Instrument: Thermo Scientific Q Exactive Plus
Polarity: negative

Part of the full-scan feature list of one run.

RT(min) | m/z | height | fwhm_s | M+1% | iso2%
6.77 | 208.062 | 7.3e4 | 4 | - | -
6.79 | 585.326 | 3.1e5 | 3 | 34 | 5
6.79 | 217.108 | 2.2e5 | 4 | 9 | -
6.79 | 162.056 | 9.5e4 | 4 | - | -
6.81 | 163.040 | 3.2e5 | 4 | 9 | -
6.82 | 262.070 | 1.0e5 | 6 | 23 | -
6.84 | 131.071 | 4.7e5 | 6 | - | -
6.84 | 227.129 | 2.6e5 | 4 | 14 | -
6.85 | 314.209 | 1.6e5 | 3 | 18 | -
6.86 | 184.098 | 3.9e5 | 6 | 11 | -
6.87 | 202.109 | 2.9e5 | 3 | 10 | -
6.87 | 386.157 | 1.1e5 | 3 | 22 | -
6.87 | 369.167 | 9.0e4 | 3 | 18 | -
6.87 | 261.161 | 7.1e4 | 3 | - | -
6.88 | 578.267 | 1.1e5 | 3 | 24 | -
6.89 | 529.250 | 1.7e5 | 7 | 23 | -
6.89 | 136.076 | 1.1e5 | 7 | 12 | -
6.89 | 384.141 | 5.1e5 | 6 | 16 | 2
6.89 | 367.151 | 3.9e5 | 6 | 20 | 2
6.89 | 259.145 | 3.0e5 | 6 | 16 | -
6.89 | 277.156 | 2.8e5 | 6 | 16 | -
6.89 | 487.209 | 2.3e5 | 6 | 30 | -
6.89 | 505.212 | 1.6e5 | 5 | 32 | -
6.89 | 303.135 | 1.4e5 | 7 | 24 | -
6.89 | 406.162 | 8.3e4 | 6 | 18 | -
6.90 | 447.261 | 2.6e5 | 3 | 25 | -
6.90 | 389.133 | 1.1e5 | 7 | 20 | -
6.91 | 512.309 | 2.5e5 | 3 | 27 | 5
6.93 | 651.344 | 1.2e5 | 9 | 34 | 8
6.94 | 247.119 | 1.1e5 | 3 | - | -
6.96 | 358.198 | 7.4e4 | 3 | - | -
6.98 | 473.171 | 1.4e5 | 3 | 18 | 6
6.98 | 195.066 | 7.4e5 | 4 | 10 | -
7.00 | 591.323 | 3.9e5 | 3 | 24 | 6
7.00 | 214.880 | 3.0e5 | 51 | - | -
7.00 | 116.929 | 3.0e5 | 84 | - | -
7.00 | 608.314 | 2.5e5 | 3 | 28 | -
7.01 | 605.303 | 5.4e5 | 4 | 27 | 7
7.01 | 622.292 | 1.3e5 | 7 | 26 | -
7.01 | 396.030 | 1.1e5 | 4 | 24 | -
7.01 | 289.921 | 1.0e5 | 6 | - | -
7.01 | 250.072 | 9.9e4 | 4 | - | -
7.01 | 551.101 | 7.4e4 | 3 | - | -
7.01 | 725.360 | 7.3e4 | 3 | - | -
7.02 | 233.043 | 8.8e5 | 10 | 10 | -
7.02 | 353.101 | 7.4e5 | 4 | 18 | 2
7.02 | 131.071 | 4.2e5 | 4 | - | -
7.02 | 264.981 | 2.3e5 | 6 | 11 | 14
7.02 | 309.978 | 1.6e5 | 5 | - | -
7.02 | 384.030 | 1.6e5 | 4 | 32 | -
7.02 | 305.984 | 1.2e5 | 5 | - | -
7.02 | 84.009 | 9.1e4 | 7 | - | -
7.02 | 216.877 | 9.0e4 | 50 | - | -
7.02 | 117.034 | 8.4e4 | 3 | - | -
7.02 | 272.988 | 8.3e4 | 5 | - | -
7.02 | 165.281 | 7.7e4 | 3 | - | -
7.02 | 250.033 | 5.3e5 | 6 | 10 | -
7.02 | 688.323 | 1.1e5 | 53 | 48 | -
7.02 | 223.014 | 7.9e4 | 6 | - | -
7.03 | 461.185 | 2.1e5 | 3 | 25 | -
7.03 | 225.077 | 1.6e5 | 4 | - | -
7.05 | 447.261 | 1.7e5 | 3 | 29 | -
7.05 | 640.367 | 1.0e5 | 3 | 36 | -
7.06 | 131.071 | 4.1e5 | 3 | - | -
7.07 | 619.282 | 8.3e4 | 9 | 31 | -
7.08 | 146.966 | 6.7e5 | 18 | - | -
7.08 | 299.113 | 1.1e5 | 3 | 18 | -
7.08 | 610.320 | 1.1e5 | 3 | 37 | -
7.08 | 225.113 | 1.1e5 | 4 | 17 | -
7.08 | 261.134 | 9.0e4 | 3 | 14 | -
7.08 | 209.082 | 7.5e4 | 3 | 13 | -
7.09 | 131.071 | 4.2e5 | 65 | - | -
7.09 | 264.088 | 1.7e5 | 3 | 14 | -
7.09 | 310.986 | 1.4e5 | 4 | 15 | 21
7.09 | 332.122 | 1.4e5 | 3 | - | -
7.09 | 355.984 | 8.7e4 | 4 | 13 | -
7.11 | 283.155 | 1.4e5 | 3 | 16 | -
7.12 | 411.187 | 9.0e4 | 3 | 21 | -
7.13 | 762.365 | 9.5e4 | 3 | 43 | -
7.13 | 311.140 | 7.5e4 | 3 | 19 | -
7.14 | 206.082 | 6.0e5 | 3 | 12 | -
7.15 | 89.024 | 8.6e5 | 4 | - | -
7.15 | 323.161 | 1.6e5 | 3 | 15 | -
7.15 | 573.276 | 1.4e5 | 10 | 25 | 7
7.15 | 695.371 | 8.4e4 | 9 | 38 | 10
7.16 | 203.129 | 1.0e5 | 3 | - | -
7.20 | 303.135 | 9.9e4 | 4 | 17 | -
7.20 | 426.189 | 9.7e4 | 3 | 22 | -
7.21 | 146.966 | 5.9e5 | 7 | - | -
7.21 | 164.035 | 2.4e5 | 3 | - | -
7.21 | 197.808 | 1.3e5 | 8 | - | -
7.21 | 288.182 | 1.1e5 | 3 | 15 | -
7.21 | 228.124 | 1.1e5 | 3 | 13 | -
7.22 | 635.350 | 7.2e5 | 3 | 30 | 7
7.22 | 652.340 | 2.9e5 | 3 | 27 | 8
7.22 | 241.899 | 1.4e5 | 55 | - | -
7.23 | 256.119 | 3.5e5 | 4 | 11 | -
7.23 | 399.193 | 1.5e5 | 4 | 23 | -
7.23 | 195.811 | 8.4e4 | 9 | - | -
7.23 | 462.188 | 7.3e4 | 4 | 22 | -
7.24 | 89.025 | 8.2e5 | 4 | - | -
7.24 | 649.329 | 5.4e5 | 4 | 31 | 8
7.24 | 253.072 | 4.7e5 | 3 | 13 | -
7.24 | 666.319 | 1.1e5 | 6 | 29 | -
7.25 | 146.966 | 5.5e5 | 16 | - | -
7.26 | 468.246 | 3.9e5 | 3 | 23 | 4
7.26 | 218.086 | 3.2e5 | 4 | 10 | 4
7.26 | 531.243 | 8.4e4 | 3 | 22 | -
7.27 | 186.114 | 8.6e4 | 4 | - | -
7.28 | 235.109 | 1.6e5 | 3 | 11 | -
7.28 | 449.277 | 1.2e5 | 5 | 20 | -
7.29 | 193.051 | 8.8e5 | 4 | 10 | -
7.29 | 223.098 | 1.2e5 | 3 | 13 | -
7.29 | 273.135 | 7.2e4 | 4 | 15 | -
7.30 | 198.114 | 1.5e5 | 4 | 11 | -
7.30 | 280.088 | 1.1e5 | 4 | - | -
7.32 | 427.234 | 1.4e5 | 4 | 21 | -
7.32 | 663.308 | 8.3e4 | 8 | 27 | -
7.32 | 171.066 | 1.9e5 | 4 | 10 | -
7.33 | 505.140 | 1.1e5 | 3 | 26 | -
7.33 | 719.371 | 7.2e4 | 3 | 34 | 16
7.34 | 739.397 | 7.6e4 | 9 | 40 | -
7.35 | 361.223 | 3.9e5 | 7 | 19 | 3
7.35 | 246.075 | 8.3e4 | 10 | - | -
7.36 | 217.108 | 2.4e5 | 3 | 10 | -
7.36 | 248.093 | 1.1e5 | 4 | 12 | -
7.39 | 339.072 | 7.1e4 | 3 | - | -
7.40 | 316.167 | 1.3e5 | 3 | 17 | -
7.40 | 186.114 | 1.0e5 | 4 | 11 | -
7.40 | 331.140 | 9.8e4 | 3 | 16 | 28
7.40 | 455.251 | 9.4e4 | 3 | 27 | -
7.42 | 236.093 | 1.2e5 | 3 | 13 | -
7.43 | 696.366 | 2.8e5 | 3 | 32 | 8
7.43 | 617.302 | 1.2e5 | 10 | - | -
7.44 | 125.097 | 1.0e5 | 3 | - | -
7.44 | 693.355 | 5.7e5 | 4 | 31 | 10
7.44 | 710.345 | 9.8e4 | 6 | 35 | -
7.44 | 628.297 | 7.7e4 | 3 | 70 | -
7.45 | 317.151 | 1.5e5 | 4 | 18 | -
7.47 | 223.098 | 1.1e5 | 3 | 13 | -
7.48 | 262.070 | 4.3e5 | 5 | 23 | -
7.48 | 272.054 | 3.0e5 | 3 | 12 | -
7.48 | 409.141 | 1.4e5 | 2 | 24 | -
7.48 | 89.024 | 8.9e5 | 16 | - | -
7.48 | 289.044 | 2.0e5 | 3 | 10 | -
7.48 | 255.088 | 1.1e5 | 3 | - | -
7.48 | 545.333 | 9.2e4 | 3 | 33 | -
7.48 | 158.061 | 8.0e4 | 3 | - | -
7.49 | 199.044 | 9.3e4 | 4 | - | -
7.49 | 453.153 | 7.6e4 | 3 | 23 | -
7.51 | 146.966 | 4.9e5 | 6 | - | -
7.53 | 482.194 | 9.0e4 | 3 | 26 | -
7.53 | 763.419 | 8.1e4 | 3 | 34 | 13
7.53 | 245.093 | 2.3e5 | 4 | 12 | -
7.53 | 263.150 | 9.4e4 | 10 | 14 | -
7.53 | 707.334 | 7.3e4 | 9 | 31 | -
7.56 | 267.051 | 2.3e5 | 3 | 11 | -
7.56 | 317.114 | 1.6e5 | 3 | 18 | -
7.56 | 364.188 | 1.2e5 | 3 | 20 | -
7.56 | 208.098 | 8.6e4 | 67 | - | -
7.56 | 209.046 | 8.5e4 | 3 | - | -
7.56 | 235.109 | 8.2e4 | 4 | - | -
7.58 | 89.024 | 8.4e5 | 7 | - | -
7.58 | 307.166 | 9.4e4 | 4 | 14 | -
7.59 | 286.166 | 5.3e5 | 3 | 15 | -
7.59 | 349.162 | 1.6e5 | 3 | 15 | 5
7.59 | 369.167 | 1.5e5 | 3 | 18 | -
7.59 | 261.161 | 1.4e5 | 3 | 19 | -
7.59 | 386.157 | 1.3e5 | 3 | 18 | -
7.59 | 193.051 | 1.1e5 | 5 | 10 | -
7.59 | 136.077 | 9.0e4 | 4 | - | -
7.59 | 279.171 | 7.1e4 | 3 | 14 | -
7.60 | 317.151 | 1.2e5 | 3 | - | -
7.60 | 429.249 | 8.5e4 | 3 | 26 | -
7.61 | 740.392 | 2.9e5 | 4 | 33 | 9
7.61 | 195.811 | 1.2e5 | 5 | - | -
7.62 | 197.808 | 1.5e5 | 6 | - | -
7.63 | 661.329 | 1.0e5 | 9 | - | -
7.64 | 737.381 | 5.3e5 | 6 | 35 | 10
7.64 | 487.237 | 3.7e5 | 18 | - | -
7.64 | 710.409 | 1.3e5 | 3 | 40 | -
7.64 | 754.393 | 8.7e4 | 9 | 38 | -
7.65 | 186.114 | 3.1e5 | 4 | 8 | -
7.66 | 146.966 | 5.6e5 | 9 | - | -
7.66 | 447.206 | 2.9e5 | 3 | 23 | -
7.66 | 546.188 | 1.9e5 | 3 | 32 | 5
7.66 | 488.240 | 9.2e4 | 18 | - | -
7.67 | 240.075 | 1.2e5 | 12 | 19 | -
7.69 | 427.234 | 4.1e5 | 3 | 22 | -
7.69 | 495.210 | 1.4e5 | 3 | 23 | 7
7.69 | 444.224 | 1.1e5 | 3 | 24 | -
7.69 | 383.128 | 8.2e4 | 3 | 23 | -
7.70 | 297.098 | 5.2e5 | 4 | 13 | -
7.71 | 455.169 | 3.0e5 | 3 | 23 | 5
7.71 | 364.188 | 7.4e4 | 3 | 16 | -
7.72 | 751.383 | 7.4e4 | 9 | 33 | -
7.74 | 324.120 | 1.5e5 | 3 | 17 | -
7.74 | 513.307 | 1.4e5 | 3 | 33 | -
7.74 | 229.108 | 8.7e4 | 3 | 13 | -
7.76 | 146.966 | 5.5e5 | 6 | - | -
